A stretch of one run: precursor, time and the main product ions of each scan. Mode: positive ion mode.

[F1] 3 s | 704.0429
# Vs (> 60 %)
644.0112
# M (5–25 %)
602.0257, 645.0151
# W (≤ 5 %)
685.9750

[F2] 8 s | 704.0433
# Vs (> 60 %)
644.0098
# M (5–25 %)
84.0793, 602.0203, 645.0181
# W (≤ 5 %)
685.9749

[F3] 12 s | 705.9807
# Vs (> 60 %)
216.9229, 226.9515, 232.8971
# S (25–60 %)
90.9770, 158.9641, 206.8934, 218.9191, 242.9262, 278.8919, 288.9217

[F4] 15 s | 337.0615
# Vs (> 60 %)
204.0244, 279.0563, 337.0617
# S (25–60 %)
132.0033, 146.0188, 203.0769
# M (5–25 %)
175.0451, 178.0091, 221.0199, 233.0500

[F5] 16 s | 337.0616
# Vs (> 60 %)
204.0244, 279.0566, 337.0613
# S (25–60 %)
132.0029, 146.0183, 175.0439, 203.0758
# M (5–25 %)
178.0092, 233.0514, 261.0468

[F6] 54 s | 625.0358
# Vs (> 60 %)
622.0287
# M (5–25 %)
540.0065, 623.0318
# W (≤ 5 %)
477.9892, 558.0182

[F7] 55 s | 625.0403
# Vs (> 60 %)
622.0288
# M (5–25 %)
540.0060, 623.0317
# W (≤ 5 %)
477.9894

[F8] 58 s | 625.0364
# Vs (> 60 %)
622.0294
# M (5–25 %)
540.0063, 623.0327
# W (≤ 5 %)
477.9909

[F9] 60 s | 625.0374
# Vs (> 60 %)
622.0290
# M (5–25 %)
540.0067, 623.0320
# W (≤ 5 %)
477.9893

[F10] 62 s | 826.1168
# Vs (> 60 %)
622.0278
# S (25–60 %)
188.0702
# M (5–25 %)
205.0965, 623.0358
# W (≤ 5 %)
189.0742

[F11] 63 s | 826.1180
# Vs (> 60 %)
622.0281
# S (25–60 %)
188.0703
# M (5–25 %)
189.0720, 205.0972, 623.0330
# W (≤ 5 %)
146.0597

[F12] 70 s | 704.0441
# Vs (> 60 %)
644.0113
# M (5–25 %)
645.0085
# W (≤ 5 %)
685.9763

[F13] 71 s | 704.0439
# Vs (> 60 %)
644.0088
# M (5–25 %)
84.0825, 602.0203, 645.0179, 646.0134, 685.9783
# W (≤ 5 %)
622.0263

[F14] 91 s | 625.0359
# Vs (> 60 %)
622.0287
# M (5–25 %)
540.0062, 623.0311
# W (≤ 5 %)
477.9892

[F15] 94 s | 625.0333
# Vs (> 60 %)
622.0284
# M (5–25 %)
540.0062, 623.0317
# W (≤ 5 %)
477.9894

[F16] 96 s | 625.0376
# Vs (> 60 %)
622.0288
# M (5–25 %)
540.0062, 623.0317
# W (≤ 5 %)
477.9896, 558.0163

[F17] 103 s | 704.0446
# Vs (> 60 %)
644.0085
# M (5–25 %)
84.0798, 602.0285, 645.0114, 685.9797
# W (≤ 5 %)
622.0188

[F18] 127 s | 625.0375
# Vs (> 60 %)
622.0285
# M (5–25 %)
540.0058, 623.0314
# W (≤ 5 %)
477.9882

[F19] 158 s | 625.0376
# Vs (> 60 %)
622.0283
# M (5–25 %)
540.0056, 623.0312
# W (≤ 5 %)
477.9891

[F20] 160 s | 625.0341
# Vs (> 60 %)
622.0290
# M (5–25 %)
540.0056, 623.0316
# W (≤ 5 %)
477.9886

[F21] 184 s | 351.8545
# Vs (> 60 %)
225.0980
# S (25–60 %)
296.1373
# M (5–25 %)
86.0967, 110.0702, 167.0957, 175.1191, 195.0875, 197.1065, 208.0708, 226.1037

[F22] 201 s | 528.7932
# Vs (> 60 %)
187.1440, 364.2140, 528.7932
# S (25–60 %)
364.7149
# M (5–25 %)
175.1190, 199.1047, 215.1375, 251.1667, 345.2253, 355.7014

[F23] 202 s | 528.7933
# Vs (> 60 %)
364.2143, 528.7911
# S (25–60 %)
187.1437, 364.7155
# M (5–25 %)
143.1169, 175.1196, 345.2235, 355.7031, 365.2145, 484.2982

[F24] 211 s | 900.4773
# Vs (> 60 %)
900.4767
# S (25–60 %)
571.3223
# M (5–25 %)
572.3196
# W (≤ 5 %)
554.2983, 622.0482

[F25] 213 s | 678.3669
# Vs (> 60 %)
173.1279
# S (25–60 %)
201.1236, 642.3570
# M (5–25 %)
174.1316, 175.1173, 240.1348, 258.1469, 327.1685, 625.3278, 643.3561

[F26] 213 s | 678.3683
# Vs (> 60 %)
173.1288
# S (25–60 %)
201.1224, 642.3555
# M (5–25 %)
174.1306, 175.1189, 240.1341, 258.1476, 339.2006, 345.1790, 622.0244

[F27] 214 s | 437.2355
# Vs (> 60 %)
437.2349
# S (25–60 %)
239.1145
# M (5–25 %)
86.0948, 110.0739, 136.0744, 195.0882, 230.1386, 352.2012
# W (≤ 5 %)
222.0871, 424.2427

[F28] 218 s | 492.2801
# Vs (> 60 %)
274.1882
# S (25–60 %)
86.0970, 157.1320, 183.1492
# M (5–25 %)
70.0662, 175.1205, 185.1271, 211.1421, 275.1913, 400.2188

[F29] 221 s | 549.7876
# Vs (> 60 %)
110.0705
# S (25–60 %)
159.0903, 296.1520
# M (5–25 %)
156.1142, 175.1183, 251.1308, 271.1757, 306.1189, 324.1444, 549.7853

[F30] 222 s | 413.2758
# Vs (> 60 %)
229.1542
# M (5–25 %)
70.0660, 86.0945, 157.1343, 183.1472, 230.1560, 300.1940

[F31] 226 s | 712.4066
# Vs (> 60 %)
712.4046
# M (5–25 %)
70.0651, 183.1468, 282.1787, 357.7289, 611.8336, 620.3469, 620.8418, 622.0300, 655.8607

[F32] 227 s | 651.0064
# Vs (> 60 %)
182.0814, 554.2983, 554.7979
# S (25–60 %)
136.0744, 239.1016
# M (5–25 %)
165.0553, 193.0952, 540.2996, 540.8039, 555.3091

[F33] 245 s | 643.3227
# Vs (> 60 %)
173.1291
# S (25–60 %)
201.1235
# M (5–25 %)
86.0972, 110.0716, 173.0936, 174.1306, 195.0892, 201.0868, 322.1869, 337.2022

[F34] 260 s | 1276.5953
# Vs (> 60 %)
344.1834
# S (25–60 %)
215.1391, 471.1830, 1048.4579, 1169.5193, 1170.5248, 1276.5923
# M (5–25 %)
457.2663, 1047.9635, 1048.9634

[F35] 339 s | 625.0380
# Vs (> 60 %)
622.0287
# M (5–25 %)
540.0069, 623.0318
# W (≤ 5 %)
477.9891, 558.0177

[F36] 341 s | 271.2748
# Vs (> 60 %)
240.2338
# M (5–25 %)
95.0862, 183.1763, 241.2334, 254.2458
# W (≤ 5 %)
201.0780

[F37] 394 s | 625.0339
# Vs (> 60 %)
622.0288
# M (5–25 %)
540.0060, 623.0311
# W (≤ 5 %)
477.9888

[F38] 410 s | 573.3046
# Vs (> 60 %)
313.2746
# S (25–60 %)
314.2782
# M (5–25 %)
155.0100, 239.2365
# W (≤ 5 %)
173.0188

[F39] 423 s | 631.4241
# Vs (> 60 %)
335.1894, 353.2011
# S (25–60 %)
317.1796
# M (5–25 %)
318.1848, 336.1923, 354.2036

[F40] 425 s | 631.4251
# Vs (> 60 %)
335.1892, 353.2003
# S (25–60 %)
317.1787
# M (5–25 %)
318.1819, 336.1933, 354.2026

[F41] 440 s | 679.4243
# Vs (> 60 %)
341.1791, 359.1898
# M (5–25 %)
342.1827, 360.1898, 361.1985, 377.2005

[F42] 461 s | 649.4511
# Vs (> 60 %)
649.4507
# W (≤ 5 %)
336.2009

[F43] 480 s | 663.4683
# Vs (> 60 %)
663.4642
# W (≤ 5 %)
437.2102

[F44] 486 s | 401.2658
# Vs (> 60 %)
399.3093
# M (5–25 %)
311.2985, 341.1838, 342.1826
# W (≤ 5 %)
399.2049

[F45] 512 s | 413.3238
# Vs (> 60 %)
413.3260
# M (5–25 %)
119.0850, 319.1933, 337.2063
# W (≤ 5 %)
355.2150

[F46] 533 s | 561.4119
# Vs (> 60 %)
561.4124
# M (5–25 %)
337.2347, 559.1333, 559.4188
# W (≤ 5 %)
281.1726, 283.1880, 338.2411, 543.4036, 558.3853

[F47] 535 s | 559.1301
# Vs (> 60 %)
559.1320
# M (5–25 %)
281.1732
# W (≤ 5 %)
224.0596, 225.0561, 287.0086, 299.0609, 301.0576, 301.2135, 355.0714, 357.0709

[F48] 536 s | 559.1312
# Vs (> 60 %)
559.1299
# M (5–25 %)
281.1723, 357.0664, 358.0688
# W (≤ 5 %)
223.0621, 225.0540, 283.0631, 299.0566, 301.2106, 355.0668

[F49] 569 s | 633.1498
# Vs (> 60 %)
633.1505
# M (5–25 %)
355.0713, 356.0726, 357.0661
# W (≤ 5 %)
224.0662, 225.0517, 285.0060, 287.0100, 301.0571, 358.0714

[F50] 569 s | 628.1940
# Vs (> 60 %)
355.0700
# S (25–60 %)
223.0631, 285.0105, 299.0634, 356.0706
# M (5–25 %)
225.0431, 281.0502, 357.0673, 359.0269, 371.0999

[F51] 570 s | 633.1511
# Vs (> 60 %)
633.1500
# M (5–25 %)
301.0627, 357.0685
# W (≤ 5 %)
223.0648, 225.0630, 285.0122, 287.0072, 299.0635, 355.0662, 356.0697

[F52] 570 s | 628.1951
# Vs (> 60 %)
299.0615, 355.0699
# S (25–60 %)
223.0641, 285.0118, 356.0696, 357.0689
# M (5–25 %)
225.0431, 281.0514, 359.0287, 371.1011

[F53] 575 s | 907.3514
# Vs (> 60 %)
907.3492
# W (≤ 5 %)
739.3794

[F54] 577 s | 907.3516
# Vs (> 60 %)
907.3511
# W (≤ 5 %)
284.8151, 739.3853, 887.3829

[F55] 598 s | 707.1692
# Vs (> 60 %)
707.1686
# M (5–25 %)
301.0565, 355.0723, 356.0685, 357.0668
# W (≤ 5 %)
223.0656, 299.0640, 343.0168, 360.0328, 373.1039

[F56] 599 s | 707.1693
# Vs (> 60 %)
707.1680
# M (5–25 %)
355.0717, 357.0685
# W (≤ 5 %)
223.0627, 299.0642, 301.0602, 356.0719, 359.0321, 360.0279, 431.0882

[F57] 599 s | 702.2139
# Vs (> 60 %)
355.0700
# S (25–60 %)
223.0637, 285.0092, 299.0618, 356.0704, 359.0288, 371.1021
# M (5–25 %)
341.0152, 357.0702, 429.0873

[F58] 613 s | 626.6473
# Vs (> 60 %)
623.0332, 624.0338
# M (5–25 %)
190.9024, 456.9805, 477.9931, 540.0068, 541.0067, 542.0138, 559.0167, 625.0335

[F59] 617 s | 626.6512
# Vs (> 60 %)
623.0332, 624.0336
# M (5–25 %)
355.0713, 478.9892, 541.0107, 542.0099, 559.0190, 625.0368
# W (≤ 5 %)
477.0031, 540.0016

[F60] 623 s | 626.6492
# Vs (> 60 %)
623.0316, 624.0330
# M (5–25 %)
190.9011, 477.9850, 478.9946, 541.0071, 542.0094, 625.0336
# W (≤ 5 %)
540.0048, 559.0238

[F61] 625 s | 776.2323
# Vs (> 60 %)
355.0701
# S (25–60 %)
223.0632, 299.0619, 356.0724, 357.0687, 359.0307, 371.1004, 429.0894
# M (5–25 %)
281.0518, 285.0085

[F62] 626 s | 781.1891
# Vs (> 60 %)
781.1879
# M (5–25 %)
299.0631, 301.0585, 355.0703, 356.0704, 357.0686, 359.0282, 360.0242
# W (≤ 5 %)
358.0689, 431.0804

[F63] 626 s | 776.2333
# Vs (> 60 %)
355.0705
# S (25–60 %)
223.0632, 299.0625, 356.0706, 359.0277, 371.1010
# M (5–25 %)
281.0512, 285.0100, 357.0686, 429.0904

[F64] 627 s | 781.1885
# Vs (> 60 %)
781.1876
# M (5–25 %)
223.0629, 299.0614, 355.0685, 356.0687, 357.0656, 361.0265, 373.0980
# W (≤ 5 %)
300.0633, 358.0703

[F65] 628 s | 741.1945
# Vs (> 60 %)
299.0613
# S (25–60 %)
149.0435, 167.0565, 239.0950, 281.0500, 359.0253
# M (5–25 %)
164.9211, 225.0443, 355.0681, 415.0372

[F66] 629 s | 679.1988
# Vs (> 60 %)
142.9380
# M (5–25 %)
160.9501, 164.9191, 195.0991, 264.8455, 279.0995, 284.8147
# W (≤ 5 %)
197.0759, 209.0790, 283.1194

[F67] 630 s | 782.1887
# Vs (> 60 %)
782.1915
# M (5–25 %)
73.0488, 142.9409, 223.0660, 249.1088, 284.8116, 287.0074, 355.0653, 356.0675, 357.0667

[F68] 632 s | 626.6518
# Vs (> 60 %)
623.0330, 624.0322
# M (5–25 %)
164.9236, 190.9030, 355.0693, 477.9925, 540.0148, 541.0064, 542.0176, 625.0296

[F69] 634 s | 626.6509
# Vs (> 60 %)
623.0332, 624.0323
# M (5–25 %)
190.9006, 355.0721, 478.9972, 541.0070, 542.0099, 559.0176, 625.0391
# W (≤ 5 %)
284.8100

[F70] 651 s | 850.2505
# Vs (> 60 %)
355.0697
# S (25–60 %)
356.0711, 371.1005
# M (5–25 %)
223.0636, 285.0086, 299.0615, 357.0675, 359.0278, 372.1008, 429.0886

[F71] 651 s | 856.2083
# Vs (> 60 %)
856.2081
# S (25–60 %)
299.0642, 355.0671, 356.0702, 357.0671
# M (5–25 %)
358.0663, 359.0273, 371.0987, 372.0986, 373.0991

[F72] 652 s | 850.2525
# Vs (> 60 %)
355.0697
# S (25–60 %)
223.0634, 299.0622, 356.0694, 359.0282, 371.1009
# M (5–25 %)
285.0095, 341.0174, 357.0678, 429.0881

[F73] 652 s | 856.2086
# Vs (> 60 %)
856.2097
# S (25–60 %)
355.0711, 356.0717, 357.0687
# M (5–25 %)
223.0631, 299.0632, 358.0680, 361.0278, 372.1002, 373.1040

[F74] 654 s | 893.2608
# Vs (> 60 %)
355.0686
# S (25–60 %)
429.0889
# M (5–25 %)
221.0875, 239.0945, 281.0521, 285.0121, 299.0630, 356.0750, 359.0308, 371.1021

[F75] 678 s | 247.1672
# Vs (> 60 %)
124.0867
# M (5–25 %)
80.9486, 107.0613, 148.0881, 189.1123
# W (≤ 5 %)
83.0593, 135.9655, 165.1170

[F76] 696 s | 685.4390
# Vs (> 60 %)
685.4393
# M (5–25 %)
209.0790
# W (≤ 5 %)
117.9582, 123.0422, 132.9867, 197.0773

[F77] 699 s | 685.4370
# Vs (> 60 %)
685.4368
# W (≤ 5 %)
685.2803

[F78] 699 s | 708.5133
# Vs (> 60 %)
495.2671, 551.3287, 607.3933, 663.4532
# S (25–60 %)
496.2700, 552.3344, 608.3982, 664.4569
# M (5–25 %)
439.2037, 609.3993

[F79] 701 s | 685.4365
# Vs (> 60 %)
685.4368
# W (≤ 5 %)
685.3066

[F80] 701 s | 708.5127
# Vs (> 60 %)
495.2669, 551.3283, 607.3921, 663.4542
# S (25–60 %)
496.2702, 552.3305, 608.3948, 664.4590
# M (5–25 %)
439.2050, 553.3392

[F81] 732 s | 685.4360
# Vs (> 60 %)
685.4389
# M (5–25 %)
90.9780, 132.9823, 137.0553, 158.9655, 175.0335, 226.9544, 251.1256, 683.4226, 683.6400

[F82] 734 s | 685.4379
# Vs (> 60 %)
685.4384
# M (5–25 %)
90.9777, 156.9877, 158.9637, 189.0478, 226.9507, 683.3572
# W (≤ 5 %)
216.9239, 251.1197, 293.1700

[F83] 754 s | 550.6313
# Vs (> 60 %)
550.6288
# W (≤ 5 %)
80.9445, 132.9857, 158.9633, 162.9957, 176.0646, 195.1010, 226.9456, 251.1334, 298.3465

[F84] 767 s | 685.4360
# Vs (> 60 %)
685.4344
# M (5–25 %)
106.9615, 158.9637, 175.0374, 216.9238, 226.9494
# W (≤ 5 %)
176.0625, 229.0038, 243.0227, 353.1675

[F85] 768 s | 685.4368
# Vs (> 60 %)
685.4339
# M (5–25 %)
90.9771, 123.0382, 132.9877, 158.9635, 176.0692, 226.9502, 401.1685, 683.5583

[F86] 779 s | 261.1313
# Vs (> 60 %)
261.1305
# M (5–25 %)
103.0126, 119.0870, 143.0858, 161.0973, 164.1068

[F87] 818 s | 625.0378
# Vs (> 60 %)
622.0288
# M (5–25 %)
540.0061, 623.0316
# W (≤ 5 %)
477.9893

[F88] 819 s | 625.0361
# Vs (> 60 %)
622.0291
# M (5–25 %)
540.0071, 623.0320
# W (≤ 5 %)
477.9893

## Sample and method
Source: Homo sapiens
Instrument: maXis
Material: blood plasma
Clinical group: healthy
Extract: ethanol-water (9:1)
Method: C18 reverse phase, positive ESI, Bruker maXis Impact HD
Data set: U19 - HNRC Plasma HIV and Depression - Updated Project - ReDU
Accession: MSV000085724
